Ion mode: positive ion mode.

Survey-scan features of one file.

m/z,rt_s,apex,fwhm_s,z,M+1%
129.990,1017,1.4e1,10,-,-
105.954,1017,1.2e1,4,-,-
622.631,1017,3.4e1,8,-,-
658.626,1017,2.1e1,7,-,-
479.446,1017,6.3e0,4,-,-
182.195,1018,2.8e1,3,-,-
339.888,1018,3.1e1,4,-,-
574.534,1018,2.2e1,4,-,-
591.564,1018,1.9e1,6,-,-
209.154,1018,1.5e1,2,-,-
520.486,1018,1.5e1,4,-,-
545.483,1018,1.3e1,9,-,-
199.175,1018,7.1e0,4,-,-
391.297,1019,3.4e1,4,-,-
175.152,1019,3.1e1,3,-,-
590.570,1019,2.5e1,4,-,-
392.304,1019,2.4e1,4,-,-
631.600,1019,1.8e1,3,-,-
548.511,1019,1.8e1,6,-,-
518.479,1019,1.0e1,2,-,-
597.501,1019,9.1e0,4,-,-
193.160,1019,3.5e1,3,-,-
686.641,1019,1.8e1,4,-,-
109.102,1019,7.1e0,3,-,-
683.613,1019,7.1e0,3,-,-
706.726,1020,1.5e1,5,-,-
331.215,1020,9.0e0,4,-,-
337.952,1020,8.5e0,3,-,-
579.560,1021,2.4e1,4,-,-
617.560,1021,2.2e1,4,-,-
647.619,1021,1.7e1,5,-,-
501.401,1021,5.1e0,4,-,-
624.649,1022,2.4e1,4,-,-
570.593,1022,1.7e1,3,-,-
509.479,1022,1.2e1,4,-,-
157.093,1022,7.1e0,6,-,-
596.610,1022,3.3e1,4,-,-
638.644,1022,2.8e1,7,-,-
565.548,1023,2.8e1,4,-,-
554.561,1023,2.8e1,3,-,-
534.505,1023,2.6e1,9,-,-
644.621,1023,2.2e1,3,-,-
682.647,1023,1.7e1,6,-,-
265.969,1023,1.4e1,4,-,-
556.472,1023,1.2e1,4,-,-
550.534,1023,3.2e1,10,-,-
443.334,1023,2.2e1,4,-,-
124.092,1023,1.7e1,3,-,-
561.514,1023,1.6e1,3,-,-
112.088,1023,1.5e1,4,-,-
768.733,1023,7.1e0,3,-,-
574.534,1024,2.9e1,3,-,-
666.687,1024,2.8e1,4,-,-
551.540,1024,2.4e1,11,-,-
563.540,1024,2.4e1,3,-,-
569.568,1024,2.3e1,5,-,-
575.535,1024,2.4e1,10,-,-
147.937,1024,1.6e1,7,-,-
671.630,1024,1.4e1,5,-,-
490.408,1024,6.1e0,5,-,-
182.194,1025,3.5e1,14,-,-
652.681,1025,2.6e1,7,-,-
149.929,1025,1.0e1,6,-,-
217.111,1025,3.2e1,7,-,-
536.519,1025,3.2e1,4,-,-
619.582,1025,3.0e1,3,-,-
399.318,1025,2.5e1,3,-,-
102.087,1025,1.7e1,10,-,-
470.479,1025,8.1e0,5,-,-
674.650,1026,3.5e1,8,-,-
602.559,1026,3.2e1,9,-,-
595.586,1026,2.9e1,7,-,-
521.475,1026,2.3e1,6,-,-
547.497,1026,1.9e1,9,-,-
393.315,1026,1.8e1,4,-,-
406.327,1026,1.7e1,4,-,-
718.724,1026,1.6e1,5,-,-
733.724,1026,1.1e1,5,-,-
315.182,1026,1.0e1,4,-,-
407.325,1026,7.1e0,6,-,-
743.502,1026,3.5e1,5,-,-
680.473,1026,3.0e1,4,-,-
587.528,1026,2.3e1,7,-,-
538.541,1027,3.1e1,8,-,-
736.548,1027,2.9e1,6,-,-
522.512,1027,2.8e1,5,-,-
639.662,1027,2.0e1,5,-,-
129.992,1027,1.9e1,6,-,-
504.471,1027,1.3e1,6,-,-
136.026,1027,1.2e1,4,-,-
438.386,1027,1.0e1,6,-,-
699.223,1027,1.9e1,3,-,-
696.502,1027,1.4e1,5,-,-
706.504,1027,1.3e1,4,-,-
540.547,1028,3.3e1,8,-,-
103.961,1028,2.2e1,6,-,-
716.658,1028,2.0e1,5,-,-
686.204,1028,1.9e1,6,-,-
704.703,1028,3.4e1,4,-,-
672.628,1028,3.1e1,5,-,-
554.581,1028,2.9e1,4,-,-
655.609,1028,2.0e1,5,-,-
573.524,1028,1.8e1,5,-,-
171.152,1028,1.4e1,2,-,-
197.983,1028,8.1e0,5,-,-
646.635,1029,3.5e1,4,-,-
579.549,1029,2.8e1,6,-,-
613.548,1029,2.4e1,5,-,-
512.518,1029,2.1e1,2,-,-
599.521,1029,2.3e1,5,-,-
628.578,1029,2.2e1,7,-,-
547.507,1029,1.9e1,3,-,-
700.230,1029,1.6e1,6,-,-
538.529,1030,3.7e1,4,-,-
524.512,1030,3.5e1,4,-,-
644.602,1030,3.2e1,7,-,-
217.108,1030,2.9e1,6,-,-
670.661,1030,2.2e1,4,-,-
583.495,1030,1.2e1,4,-,-
550.543,1031,3.8e1,9,-,-
674.664,1031,3.7e1,6,1,50
685.213,1031,3.2e1,5,-,-
581.585,1031,3.1e1,7,-,-
585.522,1031,2.1e1,4,-,-
694.715,1031,2.0e1,4,-,-
535.502,1031,1.8e1,7,-,-
571.497,1031,1.8e1,6,-,-
532.494,1031,1.5e1,8,-,-
548.507,1031,3.3e1,4,-,-
702.696,1031,2.5e1,4,-,-
627.548,1031,2.2e1,6,-,-
550.532,1032,3.6e1,9,-,-
621.622,1032,3.5e1,5,-,-
605.570,1032,3.5e1,14,-,-
391.287,1032,2.2e1,2,-,-
698.213,1032,2.2e1,3,-,-
553.551,1032,3.1e1,6,-,-
129.992,1032,1.9e1,5,-,-
444.356,1032,9.1e0,3,-,-
510.504,1033,3.1e1,8,-,-
682.618,1033,2.4e1,4,-,-
680.691,1033,2.3e1,4,-,-
671.637,1033,1.9e1,3,-,-
507.465,1033,1.3e1,6,-,-
385.306,1033,8.1e0,6,-,-
660.647,1033,3.6e1,11,-,-
226.963,1033,3.1e1,2,-,-
666.669,1033,2.8e1,3,-,-
589.548,1033,2.7e1,8,-,-
558.503,1033,2.1e1,5,-,-
484.502,1033,1.4e1,5,-,-
449.384,1033,1.1e1,6,-,-
562.539,1034,3.6e1,12,-,-
676.672,1034,3.3e1,6,-,-
567.564,1034,3.1e1,4,-,-
526.540,1034,2.5e1,5,-,-
586.541,1034,2.5e1,4,-,-
619.441,1034,1.9e1,10,-,-
170.098,1034,1.1e1,8,-,-
504.453,1034,1.0e1,6,-,-
419.313,1034,2.8e1,5,-,-
688.657,1034,2.7e1,7,-,-
659.621,1034,2.7e1,5,-,-
508.490,1034,2.3e1,12,-,-
601.548,1034,2.1e1,9,-,-
422.379,1034,2.1e1,6,-,-
583.596,1034,1.6e1,4,-,-
197.970,1034,8.5e0,3,-,-
229.144,1035,2.1e1,9,-,-
708.711,1035,1.9e1,6,-,-
511.505,1035,1.6e1,3,-,-
598.648,1035,1.4e1,4,-,-
111.017,1035,1.1e1,3,-,-
645.610,1035,2.8e1,4,-,-
575.539,1035,2.8e1,10,-,-
602.555,1035,2.7e1,3,-,-
603.578,1035,2.5e1,5,-,-
616.579,1036,3.2e1,14,-,-
105.959,1036,1.1e1,12,-,-
226.955,1036,2.2e1,4,-,-
710.694,1036,1.9e1,7,-,-
687.655,1036,1.6e1,5,-,-
636.638,1037,3.7e1,4,-,-
609.610,1037,3.3e1,9,-,-
588.547,1037,3.2e1,11,-,-
476.413,1037,1.2e1,5,-,-
591.568,1037,3.6e1,14,-,-
602.568,1037,3.5e1,12,-,-
546.506,1037,2.2e1,9,-,-
441.311,1037,1.9e1,4,-,-
413.276,1038,3.4e1,13,-,-
626.602,1038,2.7e1,4,-,-
603.564,1038,2.7e1,4,-,-
355.287,1038,2.4e1,7,-,-
641.573,1038,2.0e1,5,-,-
619.603,1038,3.3e1,7,-,-
644.611,1038,3.0e1,3,-,-
574.523,1038,2.6e1,4,-,-
391.291,1038,2.4e1,4,-,-
149.933,1038,1.7e1,4,-,-
385.301,1038,1.3e1,5,-,-
173.080,1038,8.1e0,2,-,-
766.728,1038,8.1e0,5,-,-
674.651,1039,3.1e1,4,-,-
635.618,1039,2.5e1,5,-,-
129.990,1039,2.3e1,8,-,-
589.548,1039,2.3e1,4,-,-
522.494,1039,2.2e1,5,-,-
559.506,1039,1.6e1,4,-,-
555.561,1039,1.1e1,4,-,-
498.512,1039,1.8e1,9,1,50
730.678,1039,1.7e1,6,-,-
613.553,1040,2.4e1,5,-,-
700.663,1040,2.1e1,5,-,-
600.543,1040,2.1e1,5,-,-
547.502,1040,1.5e1,4,-,-
103.959,1040,2.5e1,11,-,-
786.769,1040,8.1e0,5,-,-
158.969,1041,2.2e1,4,-,-
587.536,1041,2.2e1,4,-,-
514.529,1041,2.0e1,3,-,-
711.668,1041,1.1e1,3,-,-
665.548,1041,1.1e1,4,-,-
157.083,1041,7.4e0,5,-,-
443.340,1041,3.2e1,6,-,-
399.307,1041,2.9e1,4,-,-
548.513,1041,2.9e1,5,-,-
563.534,1041,2.8e1,11,-,-
525.511,1041,2.2e1,4,-,-
147.934,1041,1.3e1,4,-,-
599.532,1042,1.8e1,5,-,-
304.978,1042,1.4e1,3,-,-
562.542,1042,3.5e1,9,-,-
217.110,1042,2.8e1,6,-,-
611.505,1042,1.2e1,3,-,-
549.522,1043,2.1e1,6,-,-
111.020,1043,1.4e1,8,-,-
496.483,1043,2.4e1,3,-,-
663.463,1043,2.1e1,5,-,-
545.497,1043,1.7e1,4,-,-
170.094,1043,1.3e1,6,-,-
527.533,1043,1.1e1,5,-,-
698.659,1044,1.8e1,6,-,-
583.620,1044,1.7e1,5,-,-
492.478,1044,1.2e1,4,-,-
274.169,1044,1.0e1,4,-,-
560.512,1044,2.6e1,6,-,-
657.614,1044,2.3e1,7,-,-
544.486,1044,1.4e1,5,-,-
543.460,1045,1.4e1,3,-,-
217.106,1045,2.4e1,3,-,-
575.419,1045,1.3e1,5,-,-
726.662,1045,1.2e1,7,-,-
616.572,1046,3.0e1,5,-,-
599.545,1046,2.9e1,4,-,-
553.559,1046,2.5e1,3,-,-
700.658,1046,2.3e1,3,-,-
679.683,1046,2.0e1,4,-,-
686.661,1046,1.9e1,3,-,-
494.480,1046,1.2e1,3,-,-
562.535,1046,3.5e1,9,-,-
574.543,1046,2.9e1,4,-,-
565.553,1046,2.8e1,15,-,-
628.583,1046,2.5e1,4,-,-
550.539,1047,3.6e1,6,-,-
595.596,1047,3.3e1,3,-,-
577.549,1047,3.2e1,7,-,-
591.561,1047,3.1e1,4,-,-
676.673,1047,2.8e1,3,-,-
215.132,1047,2.2e1,5,-,-
671.626,1047,1.6e1,7,-,-
105.955,1047,1.0e1,9,-,-
315.187,1047,9.1e0,5,-,-
534.495,1047,2.7e1,8,-,-
147.935,1047,1.4e1,2,-,-
524.516,1048,2.8e1,8,-,-
589.546,1048,2.7e1,15,-,-
508.491,1048,2.0e1,5,-,-
536.516,1048,3.2e1,7,-,-
522.509,1048,2.4e1,4,-,-
551.525,1048,2.1e1,4,-,-
399.322,1048,2.0e1,5,-,-
623.635,1049,3.3e1,9,-,-
664.681,1049,3.3e1,3,-,-
567.562,1049,2.5e1,3,-,-
561.512,1049,2.3e1,3,-,-
528.543,1049,1.5e1,3,-,-
541.552,1049,1.3e1,9,-,-
503.423,1049,6.1e0,3,-,-
512.515,1050,1.9e1,3,-,-
674.646,1050,3.6e1,8,-,-
182.194,1050,3.6e1,10,-,-
581.574,1050,2.7e1,4,-,-
498.516,1050,1.5e1,4,-,-
526.433,1050,1.0e1,3,-,-
170.105,1050,7.6e0,5,-,-
554.567,1051,3.6e1,6,1,42
660.636,1051,3.4e1,3,-,-
694.686,1051,2.9e1,3,-,-
716.695,1051,2.2e1,5,-,-
569.571,1051,1.6e1,6,-,-
575.407,1051,1.3e1,5,-,-
469.929,1051,1.0e1,4,-,-
438.388,1051,6.1e0,4,-,-
590.556,1051,3.5e1,5,-,-
644.617,1051,3.2e1,7,-,-
102.090,1051,2.2e1,9,-,-
714.680,1051,2.0e1,3,-,-
575.550,1051,1.7e1,4,-,-
571.494,1051,1.5e1,5,-,-
171.150,1051,1.2e1,3,-,-
197.976,1051,1.2e1,3,-,-
624.645,1052,3.6e1,7,-,-
607.594,1052,3.6e1,7,-,-
626.605,1052,3.1e1,3,-,-
534.503,1052,2.4e1,8,-,-
670.629,1052,1.8e1,5,-,-
558.500,1052,1.5e1,5,-,-
259.141,1052,8.1e0,3,-,-
602.562,1052,2.8e1,7,-,-
565.541,1052,2.6e1,11,-,-
654.637,1052,2.5e1,3,-,-
546.497,1052,2.3e1,7,-,-
521.489,1052,1.9e1,5,-,-
722.732,1052,1.7e1,4,-,-
419.312,1052,8.1e0,5,-,-
579.562,1053,3.0e1,4,-,-
413.276,1053,2.5e1,5,-,-
517.445,1053,1.2e1,4,-,-
184.986,1053,9.1e0,6,-,-
540.550,1053,3.4e1,8,-,-
603.570,1053,2.6e1,5,-,-
659.594,1053,2.3e1,3,-,-
391.293,1053,1.8e1,5,-,-
655.618,1053,1.6e1,3,-,-
705.704,1053,1.4e1,4,-,-
494.474,1053,1.3e1,7,-,-
742.649,1053,8.1e0,5,-,-
103.131,1053,7.1e0,4,-,-
616.578,1054,3.6e1,3,-,-
574.534,1054,2.6e1,11,-,-
619.599,1054,3.2e1,11,-,-
112.089,1054,1.6e1,4,-,-
751.543,1054,1.0e1,5,-,-
567.563,1055,2.5e1,4,-,-
586.531,1055,2.1e1,5,-,-
518.475,1055,1.4e1,4,-,-
111.022,1055,8.9e0,4,-,-
725.646,1055,8.1e0,4,-,-
605.578,1055,3.2e1,8,-,-
596.614,1055,2.9e1,3,1,53
637.651,1055,2.0e1,5,-,-
559.499,1055,1.9e1,6,-,-
540.559,1056,2.5e1,3,-,-
232.026,1056,1.1e1,5,-,-
124.088,1056,1.1e1,6,-,-
644.605,1056,3.0e1,4,-,-
595.602,1056,3.0e1,7,-,-
657.620,1056,1.8e1,5,-,-
663.461,1056,1.3e1,3,-,-
598.815,1056,1.3e1,5,-,-
562.532,1057,3.3e1,7,-,-
701.675,1057,1.2e1,4,-,-
567.552,1057,2.7e1,4,-,-
629.583,1057,2.2e1,5,-,-
508.485,1057,1.8e1,8,-,-
677.653,1058,2.7e1,5,-,-
666.618,1058,3.1e1,5,-,-
565.558,1058,2.6e1,4,-,-
838.862,1058,2.4e1,5,-,-
938.777,1058,1.4e1,4,-,-
601.541,1059,2.7e1,6,-,-
509.482,1059,1.7e1,5,-,-
129.991,1059,2.8e1,19,-,-
802.792,1059,2.6e1,5,-,-
577.541,1059,2.6e1,4,-,-
655.618,1059,2.1e1,6,-,-
651.676,1059,1.7e1,6,-,-
149.938,1059,6.1e0,5,-,-
672.647,1060,2.5e1,4,-,-
522.512,1060,2.4e1,6,-,-
537.919,1060,2.3e1,7,-,-
524.518,1060,2.3e1,7,-,-
413.274,1060,2.2e1,4,-,-
584.624,1060,1.8e1,5,-,-
809.861,1060,1.5e1,4,-,-
574.522,1060,2.1e1,5,-,-
558.505,1060,1.7e1,4,-,-
909.797,1060,1.4e1,5,-,-
462.863,1060,1.2e1,5,-,-
579.559,1061,3.5e1,8,-,-
548.518,1061,2.7e1,6,-,-
612.600,1061,2.2e1,3,-,-
533.490,1061,1.6e1,3,-,-
393.299,1061,1.4e1,6,-,-
575.422,1061,1.3e1,6,-,-
823.693,1061,9.1e0,6,-,-
616.578,1061,3.6e1,4,-,-
538.535,1061,3.4e1,6,-,-
563.533,1061,2.6e1,5,-,-
